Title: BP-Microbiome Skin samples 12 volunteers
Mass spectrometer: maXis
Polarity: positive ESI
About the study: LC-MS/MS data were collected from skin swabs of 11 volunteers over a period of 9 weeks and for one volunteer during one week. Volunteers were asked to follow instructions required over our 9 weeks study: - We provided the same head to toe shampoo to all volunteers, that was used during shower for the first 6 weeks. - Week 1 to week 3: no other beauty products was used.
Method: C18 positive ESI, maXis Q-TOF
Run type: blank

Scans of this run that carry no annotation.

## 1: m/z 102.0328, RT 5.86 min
DOMINANT, > 40 % at m/z 79.018; 88.023; 97.029.
INTERMEDIATE, 10–40 % at m/z 88.123.

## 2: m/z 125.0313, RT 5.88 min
DOMINANT, > 40 % at m/z 89.936; 125.028.

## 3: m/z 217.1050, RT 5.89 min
DOMINANT, > 40 % at m/z 160.812; 217.105.
INTERMEDIATE, 10–40 % at m/z 161.231.

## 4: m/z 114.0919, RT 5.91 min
DOMINANT, > 40 % at m/z 114.089.
INTERMEDIATE, 10–40 % at m/z 100.939.
MINOR, ≤ 10 % at m/z 105.098.

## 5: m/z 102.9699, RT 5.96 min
DOMINANT, > 40 % at m/z 79.018; 87.994; 88.022; 97.029.

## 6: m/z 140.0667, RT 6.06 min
DOMINANT, > 40 % at m/z 102.972; 126.987.

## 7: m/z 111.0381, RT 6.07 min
DOMINANT, > 40 % at m/z 87.006; 88.024; 96.008; 97.027; 99.011; 100.011; 101.041.
INTERMEDIATE, 10–40 % at m/z 108.860; 108.991.

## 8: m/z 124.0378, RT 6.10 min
DOMINANT, > 40 % at m/z 88.026; 105.949; 124.034.
INTERMEDIATE, 10–40 % at m/z 86.964.

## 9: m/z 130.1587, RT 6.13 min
DOMINANT, > 40 % at m/z 110.017; 111.020; 112.951.
INTERMEDIATE, 10–40 % at m/z 99.007.

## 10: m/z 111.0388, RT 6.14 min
DOMINANT, > 40 % at m/z 79.020; 88.020; 91.031; 96.012; 97.006; 97.027; 99.013; 109.041; 111.036.
INTERMEDIATE, 10–40 % at m/z 92.942; 97.092.

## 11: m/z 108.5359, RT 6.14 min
DOMINANT, > 40 % at m/z 98.511; 99.530.
INTERMEDIATE, 10–40 % at m/z 99.511; 108.537.
MINOR, ≤ 10 % at m/z 97.514.

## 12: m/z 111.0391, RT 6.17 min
DOMINANT, > 40 % at m/z 96.016; 97.029.
INTERMEDIATE, 10–40 % at m/z 74.978; 79.014; 92.988; 98.005; 99.007; 99.965; 106.015.

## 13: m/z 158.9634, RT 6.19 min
DOMINANT, > 40 % at m/z 90.976; 95.085.
INTERMEDIATE, 10–40 % at m/z 125.985.

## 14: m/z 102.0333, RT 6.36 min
DOMINANT, > 40 % at m/z 88.021; 97.026.
INTERMEDIATE, 10–40 % at m/z 90.948.

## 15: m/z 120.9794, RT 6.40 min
DOMINANT, > 40 % at m/z 79.021; 84.957; 88.024; 97.972; 102.973; 120.982.

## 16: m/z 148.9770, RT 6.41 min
DOMINANT, > 40 % at m/z 106.967; 125.963.

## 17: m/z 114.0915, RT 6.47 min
DOMINANT, > 40 % at m/z 114.090.
INTERMEDIATE, 10–40 % at m/z 85.030; 104.010; 110.907; 111.011.

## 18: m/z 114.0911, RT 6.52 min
DOMINANT, > 40 % at m/z 114.090.
INTERMEDIATE, 10–40 % at m/z 102.005.

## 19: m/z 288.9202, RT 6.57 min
DOMINANT, > 40 % at m/z 90.976; 179.142; 230.134; 270.926.
INTERMEDIATE, 10–40 % at m/z 113.059; 220.936; 248.866; 265.865; 268.872.
MINOR, ≤ 10 % at m/z 266.887.

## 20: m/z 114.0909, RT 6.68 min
DOMINANT, > 40 % at m/z 114.091.
INTERMEDIATE, 10–40 % at m/z 99.536.

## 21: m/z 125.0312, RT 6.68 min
DOMINANT, > 40 % at m/z 88.948; 90.019; 99.025; 125.030.

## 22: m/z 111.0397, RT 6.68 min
DOMINANT, > 40 % at m/z 87.001; 106.015; 111.039.
INTERMEDIATE, 10–40 % at m/z 88.024; 100.079.

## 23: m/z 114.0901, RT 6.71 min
DOMINANT, > 40 % at m/z 114.091.
INTERMEDIATE, 10–40 % at m/z 96.074; 111.615.

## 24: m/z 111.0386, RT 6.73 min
DOMINANT, > 40 % at m/z 74.974; 88.024; 97.027.
INTERMEDIATE, 10–40 % at m/z 89.002; 108.875.

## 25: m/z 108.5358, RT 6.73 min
DOMINANT, > 40 % at m/z 87.003; 90.527; 98.511.
MINOR, ≤ 10 % at m/z 98.569.

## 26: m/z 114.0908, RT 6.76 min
DOMINANT, > 40 % at m/z 88.022; 114.092.

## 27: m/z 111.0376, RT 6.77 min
DOMINANT, > 40 % at m/z 87.005; 88.025; 92.984; 97.030; 98.017; 99.011; 99.888; 100.015; 102.029.
INTERMEDIATE, 10–40 % at m/z 98.922; 100.868.
MINOR, ≤ 10 % at m/z 80.898.

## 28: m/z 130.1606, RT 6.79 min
DOMINANT, > 40 % at m/z 115.965; 130.164.
INTERMEDIATE, 10–40 % at m/z 111.020.

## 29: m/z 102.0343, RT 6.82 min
DOMINANT, > 40 % at m/z 79.028; 88.019; 97.016; 97.031.

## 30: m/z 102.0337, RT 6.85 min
DOMINANT, > 40 % at m/z 97.029; 100.031.

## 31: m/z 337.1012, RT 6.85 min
DOMINANT, > 40 % at m/z 87.042; 151.091; 155.113; 319.282; 337.098.
INTERMEDIATE, 10–40 % at m/z 134.098; 194.932; 282.780; 333.903.
MINOR, ≤ 10 % at m/z 106.868.

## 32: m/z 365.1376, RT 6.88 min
DOMINANT, > 40 % at m/z 80.947; 87.040; 129.059; 133.084; 149.024; 151.094; 195.129; 268.872; 282.947; 289.015; 289.861; 348.959; 363.296.
INTERMEDIATE, 10–40 % at m/z 115.106; 177.110.

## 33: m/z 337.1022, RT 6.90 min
DOMINANT, > 40 % at m/z 80.950; 85.099; 133.085; 151.093; 169.200; 197.989; 242.856; 298.920; 300.996; 319.286; 320.289.
INTERMEDIATE, 10–40 % at m/z 90.982; 194.028; 230.943; 278.975; 320.004.

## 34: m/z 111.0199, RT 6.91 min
DOMINANT, > 40 % at m/z 79.019; 88.020; 97.008; 97.029; 100.031; 106.019.
INTERMEDIATE, 10–40 % at m/z 79.049; 92.070.

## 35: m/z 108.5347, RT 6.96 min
DOMINANT, > 40 % at m/z 97.515; 98.013; 98.510; 106.519.
INTERMEDIATE, 10–40 % at m/z 97.818; 98.533; 98.571; 100.274; 107.014.
MINOR, ≤ 10 % at m/z 104.642.

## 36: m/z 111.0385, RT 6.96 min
DOMINANT, > 40 % at m/z 82.018; 88.023; 97.010; 98.003; 100.009; 109.037.
INTERMEDIATE, 10–40 % at m/z 93.001.

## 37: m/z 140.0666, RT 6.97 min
DOMINANT, > 40 % at m/z 120.984; 140.066.
INTERMEDIATE, 10–40 % at m/z 102.968; 113.031.

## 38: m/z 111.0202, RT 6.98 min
DOMINANT, > 40 % at m/z 88.024; 98.007; 99.016.
INTERMEDIATE, 10–40 % at m/z 79.023; 91.052.
MINOR, ≤ 10 % at m/z 100.009.

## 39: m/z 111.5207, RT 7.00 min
DOMINANT, > 40 % at m/z 79.016; 88.024; 88.999; 92.938; 97.028; 100.015; 100.034; 109.022.

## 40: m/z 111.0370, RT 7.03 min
DOMINANT, > 40 % at m/z 87.002; 88.023.
INTERMEDIATE, 10–40 % at m/z 79.016; 96.008; 97.008; 106.017; 109.018.
MINOR, ≤ 10 % at m/z 99.858.

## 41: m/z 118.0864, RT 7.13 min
DOMINANT, > 40 % at m/z 118.087.
INTERMEDIATE, 10–40 % at m/z 91.058.

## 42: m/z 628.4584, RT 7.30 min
DOMINANT, > 40 % at m/z 133.088; 433.326.
INTERMEDIATE, 10–40 % at m/z 80.947; 257.243; 305.854; 315.899; 328.873; 350.268; 350.841; 352.802; 371.083; 422.891; 430.920; 436.788; 512.057; 535.752; 535.867; 567.678.

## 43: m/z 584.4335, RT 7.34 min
DOMINANT, > 40 % at m/z 89.059; 584.440.
INTERMEDIATE, 10–40 % at m/z 158.960; 161.077; 199.120; 226.960; 238.996; 257.243; 295.787; 310.005; 364.871; 371.213; 397.381; 402.877; 420.829; 424.814; 544.076; 567.455.

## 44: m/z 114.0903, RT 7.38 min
DOMINANT, > 40 % at m/z 114.090; 114.212.
INTERMEDIATE, 10–40 % at m/z 113.832.

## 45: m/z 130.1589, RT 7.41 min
DOMINANT, > 40 % at m/z 88.054; 93.055; 111.019; 120.029; 130.156.
INTERMEDIATE, 10–40 % at m/z 97.004; 112.966; 128.049.

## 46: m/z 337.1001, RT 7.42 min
DOMINANT, > 40 % at m/z 80.946; 135.002; 137.098; 140.068; 225.131; 335.234; 337.103.
INTERMEDIATE, 10–40 % at m/z 151.089; 197.907; 223.280; 254.248; 315.825; 319.116; 319.282; 321.139; 331.213.
MINOR, ≤ 10 % at m/z 242.049.

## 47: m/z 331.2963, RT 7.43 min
DOMINANT, > 40 % at m/z 149.059; 193.002.
INTERMEDIATE, 10–40 % at m/z 107.960; 113.078; 134.999; 207.132; 216.918; 239.141; 239.230; 295.787; 298.885; 313.220; 313.275; 314.281; 329.180.

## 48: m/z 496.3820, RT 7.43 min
DOMINANT, > 40 % at m/z 296.878; 336.845; 496.386.
INTERMEDIATE, 10–40 % at m/z 107.966; 133.078; 140.068; 226.957; 283.171; 294.950; 295.684; 342.859; 362.762; 362.944; 389.189; 450.808; 451.362; 481.073; 482.417.

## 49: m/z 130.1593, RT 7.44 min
DOMINANT, > 40 % at m/z 111.020; 120.022; 130.156.
INTERMEDIATE, 10–40 % at m/z 101.075; 111.043.

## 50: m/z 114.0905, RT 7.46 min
DOMINANT, > 40 % at m/z 114.090.
INTERMEDIATE, 10–40 % at m/z 114.063; 114.114.

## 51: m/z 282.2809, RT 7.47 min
DOMINANT, > 40 % at m/z 90.974; 121.103; 135.117; 216.919; 228.851; 240.271; 242.857; 247.248; 265.243.
INTERMEDIATE, 10–40 % at m/z 184.979.

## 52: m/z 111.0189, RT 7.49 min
DOMINANT, > 40 % at m/z 88.005; 88.024; 97.029; 98.009; 99.014; 109.019.
INTERMEDIATE, 10–40 % at m/z 97.004; 97.956; 103.074.

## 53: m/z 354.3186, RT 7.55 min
DOMINANT, > 40 % at m/z 99.079; 115.074; 135.113; 145.105; 158.965; 279.125; 285.263; 309.176; 311.147; 313.288; 331.305; 349.316.
INTERMEDIATE, 10–40 % at m/z 113.959; 206.915; 220.927; 278.902; 332.843; 338.357.

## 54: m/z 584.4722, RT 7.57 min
DOMINANT, > 40 % at m/z 133.085; 584.466.
INTERMEDIATE, 10–40 % at m/z 113.137; 190.915; 223.131; 231.197; 285.281; 309.208; 333.014; 371.217; 382.905; 398.047; 446.828; 517.853; 537.949; 547.698; 567.445; 568.421.

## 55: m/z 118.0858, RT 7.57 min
DOMINANT, > 40 % at m/z 118.085.
INTERMEDIATE, 10–40 % at m/z 90.051.

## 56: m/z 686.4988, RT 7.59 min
DOMINANT, > 40 % at m/z 134.909; 686.506.
INTERMEDIATE, 10–40 % at m/z 97.096; 175.134; 265.175; 291.165; 350.949; 363.846; 385.781; 428.226; 457.867; 484.725; 493.346; 506.927; 518.831; 552.627; 578.777; 618.717.

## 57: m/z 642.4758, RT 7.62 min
DOMINANT, > 40 % at m/z 133.086; 642.481.
INTERMEDIATE, 10–40 % at m/z 100.915; 117.059; 132.986; 185.886; 213.106; 219.123; 252.861; 301.213; 326.803; 365.132; 471.365; 506.780; 529.768; 577.137; 596.782; 603.717.

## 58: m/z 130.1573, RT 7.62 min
DOMINANT, > 40 % at m/z 98.013; 111.020; 111.043; 130.160.
INTERMEDIATE, 10–40 % at m/z 97.026; 106.011; 120.020.

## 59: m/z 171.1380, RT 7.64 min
DOMINANT, > 40 % at m/z 130.966; 134.981.
MINOR, ≤ 10 % at m/z 120.011.

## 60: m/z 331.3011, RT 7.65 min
DOMINANT, > 40 % at m/z 95.017; 149.065; 305.086; 313.288; 315.115; 331.304.
INTERMEDIATE, 10–40 % at m/z 75.024; 150.065; 203.129; 248.245; 283.211; 295.199; 314.304.

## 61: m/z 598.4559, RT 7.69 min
DOMINANT, > 40 % at m/z 89.056; 111.124; 177.113; 177.139; 190.917; 283.268; 288.924; 310.874; 598.455.
INTERMEDIATE, 10–40 % at m/z 266.887; 302.992; 313.269; 341.215; 381.171; 384.930; 540.760; 556.756; 584.395.

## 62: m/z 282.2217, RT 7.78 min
DOMINANT, > 40 % at m/z 282.220.
INTERMEDIATE, 10–40 % at m/z 90.974; 135.115; 212.140.
MINOR, ≤ 10 % at m/z 136.122; 194.818; 210.124; 211.133; 222.864; 247.235; 265.262.

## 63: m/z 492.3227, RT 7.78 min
DOMINANT, > 40 % at m/z 136.085; 162.052; 251.042; 363.169; 363.209; 380.826; 475.300.
INTERMEDIATE, 10–40 % at m/z 90.974; 184.919; 307.112; 340.976; 359.868; 419.252; 420.229; 444.801; 476.324; 476.397; 490.013.

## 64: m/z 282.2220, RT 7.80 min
DOMINANT, > 40 % at m/z 282.221.
MINOR, ≤ 10 % at m/z 135.108; 141.849; 147.002; 157.026; 165.160; 172.083; 210.130; 211.131; 212.142; 223.931; 238.864; 260.887; 262.743.

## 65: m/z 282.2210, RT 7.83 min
DOMINANT, > 40 % at m/z 282.221.
INTERMEDIATE, 10–40 % at m/z 89.062; 134.100; 156.886; 167.140; 170.127; 220.856; 225.021; 247.748; 265.259.

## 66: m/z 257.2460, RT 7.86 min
DOMINANT, > 40 % at m/z 85.098; 103.076; 140.124; 257.244.
INTERMEDIATE, 10–40 % at m/z 80.946; 90.061; 125.093; 131.103; 141.849; 163.145; 173.101; 173.153; 181.159; 195.966; 205.884; 235.890; 238.112; 239.137.

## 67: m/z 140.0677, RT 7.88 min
DOMINANT, > 40 % at m/z 94.064; 96.074; 120.028; 140.069.

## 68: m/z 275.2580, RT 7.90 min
DOMINANT, > 40 % at m/z 107.970; 148.983; 257.246.
INTERMEDIATE, 10–40 % at m/z 258.264; 260.069.
MINOR, ≤ 10 % at m/z 152.891.

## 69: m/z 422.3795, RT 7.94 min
DOMINANT, > 40 % at m/z 89.056; 127.148; 133.089; 180.870; 183.072; 183.207; 195.118; 196.124; 271.260; 299.301; 300.795; 310.831; 352.820; 354.888; 405.357; 406.361.
INTERMEDIATE, 10–40 % at m/z 203.064; 407.362.

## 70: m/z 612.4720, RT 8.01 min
DOMINANT, > 40 % at m/z 133.084; 177.108; 216.912; 267.963; 418.726; 467.183; 488.856; 583.760; 596.485; 612.464.
INTERMEDIATE, 10–40 % at m/z 184.887; 252.877; 301.075; 342.773; 346.786; 465.088; 489.775; 538.774.

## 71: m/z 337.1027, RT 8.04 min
DOMINANT, > 40 % at m/z 99.079; 107.966; 293.241; 300.802; 314.864; 319.279.
MINOR, ≤ 10 % at m/z 137.063; 152.844; 249.936.

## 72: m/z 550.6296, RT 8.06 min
DOMINANT, > 40 % at m/z 125.943; 227.926; 299.367; 474.954; 485.110; 536.981; 550.622.
INTERMEDIATE, 10–40 % at m/z 247.920; 262.965; 296.977; 317.852; 318.920; 343.142; 362.861; 435.940; 523.409; 537.433; 548.699.

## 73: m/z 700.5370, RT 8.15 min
DOMINANT, > 40 % at m/z 115.110; 117.090; 173.153; 216.164; 217.076; 228.995; 231.200; 231.239; 241.909; 269.717; 291.216; 452.862; 485.325; 511.121; 514.903; 597.190; 652.559; 655.711.

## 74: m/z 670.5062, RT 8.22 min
DOMINANT, > 40 % at m/z 670.514.
INTERMEDIATE, 10–40 % at m/z 99.120; 117.100; 133.084; 173.151; 200.866; 212.242; 223.152; 252.871; 286.833; 302.805; 306.842; 350.315; 415.248; 459.787; 500.307; 668.458; 668.941.
